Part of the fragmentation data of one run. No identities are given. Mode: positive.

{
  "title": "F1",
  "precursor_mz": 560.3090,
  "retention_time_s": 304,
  "Mz": [560.3111,557.2689,177.1102,213.1611,159.0920,133.0885,120.0799,229.1542,365.1474,166.0880],
  "ab": [999,196,186,159,158,150,149,144,135,134]
}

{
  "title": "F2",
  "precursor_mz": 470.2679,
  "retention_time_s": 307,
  "Mz": [345.1819,470.2654,199.1803,301.1577,346.1848,166.0872,110.0705,344.1756,156.0796,120.0834],
  "ab": [999,548,311,296,275,246,194,180,177,162]
}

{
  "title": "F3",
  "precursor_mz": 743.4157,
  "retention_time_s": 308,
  "Mz": [743.4116,133.0884,177.1142,155.0745,740.4083,442.2309,352.2023,437.2478,142.0360,277.1345],
  "ab": [999,596,175,168,142,136,133,123,122,120]
}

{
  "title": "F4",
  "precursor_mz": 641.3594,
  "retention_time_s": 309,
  "Mz": [484.2493,498.2671,466.2411,229.1534,591.3159,485.2455,467.2318,201.1242,321.1778,345.1706],
  "ab": [999,490,463,359,355,338,334,290,257,252]
}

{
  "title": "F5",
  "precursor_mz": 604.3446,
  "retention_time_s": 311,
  "Mz": [604.3403,144.0781,229.1547,177.1152,245.1160,159.0916,185.1652,360.1695,317.1638,602.3347],
  "ab": [999,324,280,200,180,152,151,140,139,131]
}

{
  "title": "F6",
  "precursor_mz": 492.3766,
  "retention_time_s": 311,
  "Mz": [474.3655,475.3683,128.0730,476.3701,110.0722,184.0776,140.1117,180.1033,489.2611,234.1295],
  "ab": [999,436,125,97,51,51,47,44,43,41]
}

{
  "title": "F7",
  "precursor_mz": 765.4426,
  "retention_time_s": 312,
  "Mz": [133.0891,177.1159,762.4115,569.3190,473.1714,243.1273,393.2121,129.1052,261.1344,91.0493],
  "ab": [999,439,439,355,331,328,316,301,301,295]
}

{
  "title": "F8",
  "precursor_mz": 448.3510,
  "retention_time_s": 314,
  "Mz": [430.3406,273.2252,448.3513,431.3382,161.1360,156.1046,204.0861,166.0915,129.1052,255.2187],
  "ab": [999,410,352,319,259,215,175,149,145,145]
}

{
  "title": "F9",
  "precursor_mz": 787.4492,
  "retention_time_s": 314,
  "Mz": [787.4514,177.1146,784.4366,133.0888,784.9412,475.1949,180.1071,142.0636,397.1082,418.1887],
  "ab": [999,336,319,308,263,248,242,229,225,220]
}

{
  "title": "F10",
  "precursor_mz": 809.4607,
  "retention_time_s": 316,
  "Mz": [809.4691,133.0906,155.0778,806.4712,177.1163,201.1304,327.1983,300.1566,305.1625,481.2725],
  "ab": [999,224,161,156,152,150,140,133,132,121]
}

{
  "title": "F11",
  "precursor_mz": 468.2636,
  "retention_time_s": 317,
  "Mz": [468.2640,343.1765,244.1308,258.1461,256.1328,242.1174,168.1071,325.1625,408.1513,286.1449],
  "ab": [999,868,862,808,762,662,658,582,509,383]
}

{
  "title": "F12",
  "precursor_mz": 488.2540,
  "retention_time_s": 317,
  "Mz": [345.1559,346.1587,120.0866,474.3664,166.0937,285.1317,279.1322,254.1086,160.1036,180.1120],
  "ab": [999,411,199,197,143,135,120,119,117,114]
}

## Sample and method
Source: Homo sapiens
MS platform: maXis
Study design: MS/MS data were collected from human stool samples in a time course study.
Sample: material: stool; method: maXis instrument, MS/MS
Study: Human Stool Study from Human Stool
Repository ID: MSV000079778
